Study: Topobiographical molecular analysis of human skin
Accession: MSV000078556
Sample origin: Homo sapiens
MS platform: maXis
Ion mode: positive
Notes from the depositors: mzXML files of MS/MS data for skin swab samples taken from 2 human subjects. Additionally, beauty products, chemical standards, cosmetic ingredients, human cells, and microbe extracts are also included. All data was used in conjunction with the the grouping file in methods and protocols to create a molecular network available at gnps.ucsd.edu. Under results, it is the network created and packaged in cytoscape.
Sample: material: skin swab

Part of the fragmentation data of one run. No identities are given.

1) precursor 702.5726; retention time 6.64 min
133.0867 15
177.1091 13
199.1309 12
221.1391 12
235.8236 13
245.1621 12
265.1625 17
271.2593 15
316.2963 16
353.2174 17
365.1396 15
394.2179 13
503.2970 15
605.4252 100
606.4294 37
685.5074 90
686.5065 19
687.5107 23

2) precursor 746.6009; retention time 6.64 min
119.0772 6
137.0984 7
177.1102 10
188.0668 6
205.0148 7
205.1287 7
221.1358 8
289.6881 7
309.2028 7
315.2961 7
528.3630 7
631.4408 8
644.5012 9
649.4485 100
650.4504 36
651.4495 17
729.5266 35
730.5298 17

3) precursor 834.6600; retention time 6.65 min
133.0840 26
177.1100 21
183.2014 12
265.1692 19
271.2607 16
278.1712 13
309.1923 19
315.2991 12
694.4946 13
719.4845 14
736.5027 13
737.5034 100
738.5027 52
739.5080 17
774.5399 14
817.5900 42
818.5914 14
832.4988 15

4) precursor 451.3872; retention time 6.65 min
117.0918 16
127.1485 18
133.0868 99
169.1948 33
177.1124 100
178.1153 18
183.2066 20
213.2215 30
221.1379 27
239.1526 23
257.2471 37
265.1666 18
283.1756 70
301.2724 26
351.2000 24
363.3102 18
407.3317 26
442.3011 17

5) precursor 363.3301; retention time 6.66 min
105.0340 6
107.0674 15
133.0856 66
163.0730 12
169.1933 15
177.1118 21
178.1167 6
184.0397 5
195.1224 100
196.1205 13
211.1144 7
213.2186 11
223.1451 5
234.0865 5
257.2463 8
301.2798 6
361.2778 6
361.3589 6

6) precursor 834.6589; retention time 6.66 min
97.0967 16
102.9781 16
133.0856 20
183.2100 17
192.0134 14
315.2919 24
360.3399 16
389.2048 15
460.2649 16
499.3533 25
597.8081 20
737.5057 100
738.5114 27
739.5042 23
817.5856 89
818.5944 33
819.5846 31
831.4953 16

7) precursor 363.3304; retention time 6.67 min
107.0702 11
117.0961 7
121.1056 4
127.1470 7
133.0858 51
151.0952 15
163.0417 4
163.0723 10
164.0777 4
169.1945 16
177.1126 22
178.1184 9
195.1225 100
196.1246 14
257.2470 6
275.2588 5
319.2834 7
340.2191 4

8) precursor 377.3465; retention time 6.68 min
97.0995 4
111.1150 5
133.0856 38
151.0987 9
153.1315 4
169.1922 10
177.1123 20
188.1022 5
195.1217 53
213.2217 4
239.1785 5
257.2461 10
275.2675 5
280.8035 4
307.3213 5
337.3621 5
363.3112 100
364.3117 10

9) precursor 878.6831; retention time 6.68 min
89.0598 58
196.0957 78
250.1586 67
253.1580 61
284.2724 64
311.2583 61
399.3076 100
429.1396 58
543.3635 78
639.3461 64
670.2986 61
679.4507 64
687.9816 61
842.9603 67
861.6235 89
862.6304 64
875.5070 69
876.5901 78

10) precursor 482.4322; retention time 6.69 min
113.1304 5
125.1336 6
127.1507 5
133.0846 12
141.1142 5
151.0962 6
177.1115 18
183.2179 5
199.1252 4
221.1402 17
271.2607 7
272.2639 5
283.1744 60
284.1799 13
285.1804 6
421.3452 5
465.3792 100
466.3791 34

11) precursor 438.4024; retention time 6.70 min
96.0884 6
102.0701 7
114.9695 8
127.1538 10
133.0859 22
141.1055 7
144.0779 7
155.0985 8
183.2090 11
235.2163 7
239.1487 85
240.1513 24
271.2626 12
405.3000 9
419.8087 7
421.3529 100
422.3572 36
423.3588 8

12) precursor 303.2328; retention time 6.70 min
89.0222 17
99.0042 6
107.0670 5
111.1169 9
113.0610 10
145.0855 100
146.0924 8
147.0939 5
153.0183 7
192.0960 6
201.1478 18
219.1568 5
253.2750 5
283.1471 6
285.2788 5
289.2787 5

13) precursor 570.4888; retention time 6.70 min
133.0845 24
134.0889 16
177.1122 15
183.2094 9
221.1403 10
265.1687 11
267.1475 7
272.2665 7
283.1710 6
309.1978 6
315.2879 11
316.7788 8
371.2268 26
372.2240 15
553.4299 100
554.4341 36
555.4351 10
568.9459 8

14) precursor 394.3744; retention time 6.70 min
133.0867 28
153.0724 6
158.1040 7
176.1084 6
177.1115 17
184.1988 6
195.1225 86
196.1265 19
250.0674 6
263.2269 6
288.2415 7
311.2477 10
325.1829 8
353.9787 6
371.2358 7
377.3265 100
378.3287 35
379.3347 10

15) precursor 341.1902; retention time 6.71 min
105.0339 9
105.0727 6
121.1056 5
143.9586 5
163.0755 41
164.0759 7
207.1754 5
227.1844 5
229.1214 5
230.0914 5
257.0766 5
263.1076 6
279.2299 5
282.2781 100
283.2834 12
298.2678 5
324.2821 5
339.1637 5

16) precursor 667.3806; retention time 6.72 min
111.0805 6
133.0856 11
181.1249 6
233.1687 7
243.1552 7
283.2647 9
315.1744 7
325.1977 81
326.1994 21
326.2410 13
341.2686 8
365.1361 100
365.2743 13
366.1417 32
367.2070 15
663.4648 60
664.4692 88
665.4687 33

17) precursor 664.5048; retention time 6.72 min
166.0946 10
199.0915 10
222.1365 10
239.9108 10
303.2154 16
311.3039 10
325.1982 83
326.1998 14
365.1370 100
366.1384 38
367.2099 17
387.2344 10
558.6778 11
643.4938 12
661.4354 10
661.5169 20
662.5128 10
662.9325 16

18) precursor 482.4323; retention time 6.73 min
133.0857 28
177.1121 16
183.2096 11
221.1367 6
227.2414 4
228.2465 4
239.1488 11
265.1589 7
271.2603 6
272.2607 5
283.1745 100
284.1784 15
315.2874 9
399.3098 7
401.3194 6
465.3780 100
466.3795 37
467.3868 10

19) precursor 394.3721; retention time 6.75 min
127.1469 4
133.0852 19
133.9967 4
141.1638 6
149.0247 5
151.0977 8
176.9855 4
177.1127 15
177.1625 4
183.2115 9
195.1223 100
196.1279 7
197.1299 4
352.1446 5
353.1788 4
377.3250 57
378.3290 17
379.3318 8

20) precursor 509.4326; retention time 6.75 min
128.0821 11
133.0852 37
141.1127 10
142.0630 11
143.1035 14
177.1116 34
222.1365 14
227.2336 16
232.1256 10
255.2324 100
256.2367 22
257.2403 12
271.2679 16
283.1732 13
311.2022 10
315.2890 12
327.2036 91
328.2055 13

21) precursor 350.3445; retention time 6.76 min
113.1321 7
129.0537 7
133.0845 12
137.1333 6
139.0397 6
151.0966 100
152.1073 8
183.2116 9
223.1986 6
227.2025 6
245.1745 6
271.2644 6
313.7396 6
329.2092 6
332.2644 6
333.2974 21
334.3038 8
340.2154 7

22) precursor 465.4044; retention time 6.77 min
90.0626 6
105.0686 6
133.0845 29
134.0869 6
141.1646 6
155.0713 6
177.1130 45
178.1105 7
183.2092 14
195.1237 11
239.1529 6
255.2334 12
271.2633 6
283.1746 100
283.2240 5
284.1788 10
421.3440 11
440.6780 6

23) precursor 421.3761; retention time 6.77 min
129.0211 10
133.0857 54
134.0914 13
141.1646 23
144.0741 9
151.1012 10
155.0936 9
177.1119 21
178.1150 10
195.1233 12
217.0355 12
221.1360 8
239.1474 100
240.1521 18
241.1565 8
273.0959 9
318.6961 8
361.2197 16

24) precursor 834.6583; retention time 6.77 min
111.0428 27
133.0861 39
134.0933 23
177.1139 63
200.0295 25
221.1330 34
283.2638 88
365.1417 33
399.3110 46
481.2508 38
614.4595 24
635.3807 24
817.5784 34
818.5918 100
819.6057 28
827.0361 30
829.5011 26
832.5960 25

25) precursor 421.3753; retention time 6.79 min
111.0078 25
129.0170 16
133.0860 64
139.0027 36
140.0063 21
157.0127 66
177.1124 32
185.0807 87
213.0762 51
217.0346 100
239.1498 93
259.1527 100
269.1386 34
273.0975 41
287.1539 36
329.1594 47
361.2242 43
362.2245 17

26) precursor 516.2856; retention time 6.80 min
105.0327 16
106.0347 4
123.0446 3
133.0856 5
166.0868 3
177.0913 100
178.0947 10
179.0984 4
188.1027 5
210.1160 5
271.2655 3
321.1671 5
377.1938 8
378.2018 6
406.2424 5
499.2251 3
506.3641 4
508.8270 4

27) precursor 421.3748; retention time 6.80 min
111.0070 17
129.0190 38
130.0175 12
133.0863 27
139.0028 17
157.0126 45
177.1105 31
185.0801 83
186.0857 14
213.0766 49
217.0349 45
239.1495 100
259.1541 89
260.1599 14
261.1600 18
273.0950 30
329.1599 44
361.2235 36

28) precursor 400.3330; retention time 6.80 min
100.0773 7
111.0060 14
129.0181 43
139.0027 22
157.0140 47
159.1180 6
175.0256 6
185.0808 100
190.0403 6
213.0737 25
217.0332 38
259.1530 54
261.2179 7
269.1373 19
273.0966 34
329.1588 11
362.2253 8
398.3574 8

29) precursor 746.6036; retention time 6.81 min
121.0968 17
141.1126 17
177.1139 38
199.1728 18
221.1402 23
227.1393 17
265.1632 27
271.2617 27
272.2671 22
283.2635 18
311.2054 17
315.2904 26
353.2148 20
390.4332 22
547.3314 44
729.5378 100
730.5332 45
738.9744 24

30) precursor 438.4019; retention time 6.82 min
117.0918 2
133.0861 18
135.1022 2
147.1149 3
149.1305 2
177.1148 12
183.2127 4
195.1258 3
221.1372 3
227.2362 3
239.1483 100
240.1529 15
271.2607 3
315.2870 3
420.3263 2
421.3521 83
422.3560 22
423.3549 7

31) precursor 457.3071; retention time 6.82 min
133.0877 19
144.0779 11
183.2089 9
191.0999 9
195.1217 47
196.1268 12
226.2206 10
271.1979 13
271.2645 14
332.6922 10
377.3258 100
378.1569 10
378.3310 34
379.3358 16
383.3242 9
395.1776 24
438.3543 12
455.3514 17

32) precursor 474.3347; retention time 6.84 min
133.0867 19
167.0903 9
177.1119 17
188.1022 22
195.1209 13
196.1245 9
210.1123 14
277.1454 11
377.3264 100
378.3291 31
379.3338 15
394.3546 15
413.1397 10
413.3750 10
431.1470 10
457.3137 12
471.3154 10
472.4702 10

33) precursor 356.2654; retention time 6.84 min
106.0737 36
107.0835 33
141.1670 38
163.0722 100
232.2104 40
233.9405 40
259.2662 43
277.2931 33
296.2934 33
313.2898 22
325.1993 38
331.3076 48
333.3017 34
354.1817 36

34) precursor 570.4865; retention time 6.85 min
133.0877 18
134.0876 4
147.1222 4
177.1122 14
178.1147 9
183.2102 5
221.1371 22
265.1681 6
271.2586 7
283.1755 7
315.2862 13
316.2927 4
327.2022 4
371.2277 47
372.2315 15
553.4313 100
554.4313 45
555.4399 8

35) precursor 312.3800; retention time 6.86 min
105.0310 34
125.0580 34
137.0936 34
143.1367 28
149.0188 30
149.0597 100
173.1370 36
214.2166 33
227.2395 30
231.1420 28
241.1780 36
254.1046 28
255.2531 34
297.6980 33

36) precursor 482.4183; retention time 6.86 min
133.0867 16
141.1092 3
177.1112 20
183.2122 4
221.1354 4
239.1487 4
271.2651 5
283.1755 100
284.1774 13
285.1750 3
315.2887 5
316.2934 3
399.3096 12
400.3188 4
465.3769 85
466.3831 19
467.3843 3
468.3742 3

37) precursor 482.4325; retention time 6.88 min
133.0861 15
177.1113 16
183.2109 4
221.1393 4
239.1498 4
265.1636 3
271.2632 8
283.1754 100
284.1772 20
285.1781 3
315.2903 6
399.3073 6
400.3129 3
421.3512 4
431.3041 3
465.3795 95
466.3817 35
467.3820 4

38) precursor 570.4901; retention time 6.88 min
133.0865 16
177.1139 10
183.2101 15
221.1366 9
272.2662 7
295.2239 6
309.1896 6
315.2877 10
316.2883 6
327.2035 9
353.2175 6
371.2261 64
372.2263 11
373.2309 6
510.4113 9
553.4299 100
554.4335 19
555.4428 9

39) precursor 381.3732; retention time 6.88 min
112.0976 48
123.9997 48
128.0595 74
130.0765 80
131.0875 48
143.0891 50
145.0992 68
151.1499 46
159.1192 100
195.1251 50
213.1644 48
217.1831 54
236.9941 48
237.2329 46
239.2122 70
275.2803 48
283.2574 58
341.2206 60

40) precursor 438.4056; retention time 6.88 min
133.0855 23
134.0910 2
151.0948 4
177.1108 9
195.1228 5
196.1317 3
222.1439 2
227.2334 2
239.1496 100
240.1523 11
241.1549 3
271.2653 3
285.2853 2
401.4266 2
419.3361 3
421.3522 64
422.3547 11
423.3557 3

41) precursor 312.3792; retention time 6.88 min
91.0539 27
95.0873 26
105.0339 47
111.1161 32
112.1264 31
125.1295 30
127.1477 28
139.1474 28
149.0579 74
152.1194 26
157.1254 28
161.0952 26
173.1344 30
227.2353 100
233.2262 30
271.2635 28
310.1401 31
310.3467 27

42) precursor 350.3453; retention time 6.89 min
107.0685 3
112.0885 2
119.0875 6
127.0513 2
127.1455 3
133.0842 16
151.0969 100
152.1003 11
153.1000 3
183.2127 5
280.9066 3
308.1826 3
310.0282 3
310.2452 3
317.2531 3
333.2984 8
334.3081 10
348.8132 3

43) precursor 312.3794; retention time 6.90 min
91.0539 38
105.0351 87
111.1119 48
148.9338 37
149.0605 100
161.0246 38
169.1266 38
227.2413 38
234.1502 42
236.1593 56
256.2038 37

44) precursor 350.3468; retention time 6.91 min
91.0540 4
119.0862 10
133.0853 22
142.0778 4
151.0960 100
152.1013 8
183.2108 7
184.2150 4
195.1446 5
240.1664 4
269.1922 4
271.2563 4
272.2639 4
294.9567 4
327.1633 5
333.2998 29
334.3034 11
335.3118 8

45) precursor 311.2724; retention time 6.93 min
91.0540 79
149.0625 100
153.1265 83
161.0964 79
162.9173 79
239.0032 88
255.2151 96
309.1297 62

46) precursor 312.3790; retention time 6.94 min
105.0330 47
132.0590 49
139.1170 51
149.0597 100
166.8744 44
190.0733 47
226.9537 47
227.9462 47
247.2052 44
302.1500 47
303.8943 44
310.3434 88

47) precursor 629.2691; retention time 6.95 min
164.0766 77
177.1125 100
195.1169 50
243.1087 52
254.1459 55
259.1208 50
279.8216 52
309.2772 66
310.2775 50
315.1568 52
333.9626 61
339.1564 61
343.1922 64
343.8629 55
427.3458 59
443.2083 57
481.1448 50
576.6729 52

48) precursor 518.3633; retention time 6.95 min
118.0986 7
133.0863 7
147.1149 11
151.0938 6
175.0968 7
177.0937 17
239.1468 8
271.2119 6
321.1707 6
331.2251 6
421.3509 100
422.3544 32
423.3619 28
438.3771 32
439.3828 22
441.3885 6
515.3676 8
516.3760 9

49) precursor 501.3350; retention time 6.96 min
133.0875 13
195.1169 12
237.0953 10
239.1487 48
255.1421 9
271.2604 12
273.1373 9
281.2467 15
286.1089 9
309.2761 9
367.2429 8
421.3509 100
422.3554 33
461.3616 9
464.3258 9
490.1792 9
494.4051 9
498.2696 9

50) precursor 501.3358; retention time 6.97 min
133.0856 15
147.0426 6
175.1126 7
177.0940 8
177.1150 8
188.1268 8
188.9867 7
209.1029 7
223.9775 8
239.1478 28
271.2592 14
273.1758 8
415.1806 12
421.3527 100
422.3531 36
424.3713 9
497.2562 7
499.3705 11

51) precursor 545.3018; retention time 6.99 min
121.0969 18
125.0959 18
133.0930 35
142.9375 43
195.1238 29
215.0906 20
250.1870 18
258.0850 18
273.1703 22
283.1801 19
373.2705 23
421.3134 19
441.3291 18
465.3767 100
466.3857 30
489.4826 23
526.3860 19
543.3531 23

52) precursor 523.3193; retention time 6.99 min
133.0851 23
177.1136 9
183.2076 7
221.1405 14
239.1530 7
271.2644 11
283.1688 9
309.1923 7
315.2931 13
327.2019 18
421.3579 8
443.3360 90
444.3396 25
465.3938 7
499.1666 6
509.4054 100
510.4107 21
521.2148 8

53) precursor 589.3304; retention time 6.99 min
133.0913 59
142.9347 51
173.1345 64
221.1391 82
228.0574 59
231.2117 56
266.1057 56
281.1002 54
285.1681 54
309.2832 51
399.3170 56
474.2576 56
483.2798 100
485.3466 69
510.2232 59
544.0244 80
555.3934 54
556.3878 54

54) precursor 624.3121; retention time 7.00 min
105.0342 44
113.0590 7
162.8869 8
163.0751 100
164.0786 19
221.1168 42
269.1304 5
301.1522 9
308.1549 5
353.1938 5
369.1339 12
370.1407 6
417.1612 6
423.9374 6
427.1742 7
430.8218 6
485.3669 5
565.5883 5

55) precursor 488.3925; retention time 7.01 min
135.1199 69
136.0621 72
163.1103 66
168.1482 75
189.1645 66
217.1922 69
249.0844 66
280.1510 72
286.1729 69
297.2285 66
328.0811 75
329.2525 66
386.8277 72
410.2383 69
442.3242 66
456.2600 72
470.3275 100
486.3360 69

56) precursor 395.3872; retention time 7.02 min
105.0698 6
117.0698 5
133.0859 29
145.1004 9
147.1176 7
159.1167 14
161.1309 8
175.1462 6
177.1139 13
183.2113 7
195.1226 68
196.1254 7
241.1893 5
271.2629 13
297.2568 7
377.3269 100
378.3311 41
379.3320 8

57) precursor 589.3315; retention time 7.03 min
133.0833 22
141.1174 28
142.9409 34
146.0919 22
195.0597 41
201.1870 28
215.0935 22
221.1413 34
223.1600 22
245.2181 22
286.2166 23
309.1274 23
430.3803 23
438.8271 23
469.3472 33
483.2861 26
509.4019 100
587.3746 23

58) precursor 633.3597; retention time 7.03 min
133.0855 23
195.0576 27
222.1395 12
237.0667 17
239.0861 18
271.1761 16
296.7043 17
337.1015 14
375.2013 19
513.3773 100
514.3791 33
553.3597 18
553.4225 18
554.3630 14
625.9147 21
630.2416 48
631.2426 13
631.4479 42

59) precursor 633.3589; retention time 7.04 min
142.9384 19
149.0115 16
237.0759 22
239.0853 25
265.1031 12
283.1111 16
287.1481 17
309.1274 13
337.1078 12
421.2887 14
465.3120 15
509.3421 11
513.3776 100
514.3806 48
553.3685 23
553.4265 19
630.2457 25
631.4239 16

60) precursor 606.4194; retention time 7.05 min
133.0882 17
163.0765 12
164.0766 9
187.1327 8
265.1626 8
285.2924 8
327.1993 8
327.7678 11
395.3653 19
509.4044 38
510.4078 11
526.4294 100
527.4304 26
527.8511 7
528.4350 18
531.3849 16
600.9263 21
603.4356 8

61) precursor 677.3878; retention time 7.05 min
121.0290 24
227.1395 24
239.0868 75
250.2215 31
265.1005 53
283.1159 34
309.1273 32
309.2446 26
337.1040 26
338.1173 26
340.1676 24
365.1341 54
553.3615 29
557.3968 100
558.4071 77
559.4159 24
575.4122 30
577.4120 28

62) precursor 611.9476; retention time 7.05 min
124.0798 2
133.0846 5
177.1124 3
221.1360 2
295.6953 2
395.3670 10
396.3710 7
447.3741 2
523.8937 2
527.4330 2
531.3869 100
532.3890 27
533.3916 7
596.0156 2
600.9266 3
609.4368 12
609.9382 8
610.4412 3

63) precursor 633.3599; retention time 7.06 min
121.0268 19
142.9405 30
151.0290 27
169.0310 19
177.1104 19
239.0866 65
287.1498 20
289.2093 22
298.6765 19
309.1956 20
359.3102 19
513.3758 100
514.3773 71
553.4298 72
554.3749 21
554.4234 24
582.8865 20
631.3099 20

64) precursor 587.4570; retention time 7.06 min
133.0862 75
164.1249 22
177.1140 23
178.1167 22
196.2126 23
329.0828 20
333.1798 22
375.2011 21
471.3264 20
482.3578 21
503.1744 24
509.4049 100
510.3971 39
527.4263 23
536.3812 23
579.4100 39
579.9140 37
581.3831 32

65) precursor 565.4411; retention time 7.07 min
102.0659 24
133.0853 46
163.1509 22
177.1138 61
188.1022 24
287.1691 23
329.3065 22
384.2900 22
487.3545 25
514.8861 22
556.8966 85
557.3966 100
558.4005 22
559.3819 27
559.8748 57
560.3284 23
560.3754 30
563.3556 33

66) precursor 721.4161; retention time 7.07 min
102.0701 9
139.0490 8
231.1149 8
249.2192 12
282.9062 8
287.1431 8
300.9140 10
303.2153 8
309.1314 13
327.1360 8
367.1879 10
421.2788 10
513.3823 8
601.4302 100
602.4316 24
619.4323 13
620.4338 8
621.4437 12

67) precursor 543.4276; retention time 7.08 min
95.0893 13
115.0761 16
133.0866 47
177.1108 21
298.1648 13
308.7274 14
327.7570 26
419.2264 15
432.3498 14
436.7659 19
467.2693 13
494.8429 17
525.3619 14
534.8834 100
535.3826 61
535.8870 21
537.3635 54
537.8599 40

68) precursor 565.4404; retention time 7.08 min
103.0265 20
133.0862 53
177.1133 21
194.1045 22
305.9982 20
405.7765 22
419.7558 26
431.7382 22
459.7872 24
514.3693 37
514.8932 25
516.8576 36
532.3141 24
556.8970 100
557.3995 54
558.9222 21
559.3453 23
563.9014 22

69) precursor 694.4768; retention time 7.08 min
157.0907 9
177.1126 9
221.1390 8
223.1362 7
310.2804 8
311.2908 17
337.1028 13
355.1018 7
505.1253 8
574.4168 7
597.4600 17
614.4849 100
615.4789 69
616.4769 13
617.4906 13
619.4344 21
661.3364 7
691.4485 8

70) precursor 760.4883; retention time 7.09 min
160.9566 3
165.0866 3
243.1428 3
302.2226 3
308.1618 3
367.1385 3
417.2991 3
645.4521 12
658.5156 4
659.5161 4
660.5245 4
663.4658 100
664.4688 37
665.4714 17
666.4763 4
677.3363 4
679.4436 4
753.0150 3

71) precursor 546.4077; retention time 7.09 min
133.0859 10
177.1114 17
188.1022 9
232.1316 10
243.1490 13
366.2057 10
515.3374 9
534.8809 43
535.3874 53
535.8829 25
537.3026 9
537.3629 21
543.3392 10
543.3994 100
543.8999 91
544.2360 9
544.3989 52
544.9049 12

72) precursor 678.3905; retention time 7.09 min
133.0902 15
142.9353 27
177.1081 13
195.0658 22
255.1467 12
283.0972 12
311.2828 14
329.2200 13
337.1064 41
365.1349 100
366.1418 18
380.4491 12
415.2538 38
557.4045 60
558.4084 37
559.3923 15
597.4594 49
666.4077 13

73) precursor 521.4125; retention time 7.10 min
133.0865 12
285.2867 6
329.2987 5
414.7620 9
421.2415 5
446.8220 6
470.3460 8
470.8542 11
472.8284 9
473.3330 9
475.3016 10
512.8708 100
513.3759 19
513.8702 7
514.3743 8
515.3472 26
515.8497 10
516.3523 5

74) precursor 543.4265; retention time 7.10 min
117.0924 23
197.2276 19
274.7134 14
291.7117 14
333.1927 21
491.3815 14
492.3695 34
492.8658 41
495.3410 33
499.5001 14
509.3816 14
519.0078 23
534.8839 100
535.3856 53
535.8923 17
537.3573 21
537.8625 16
541.4118 15
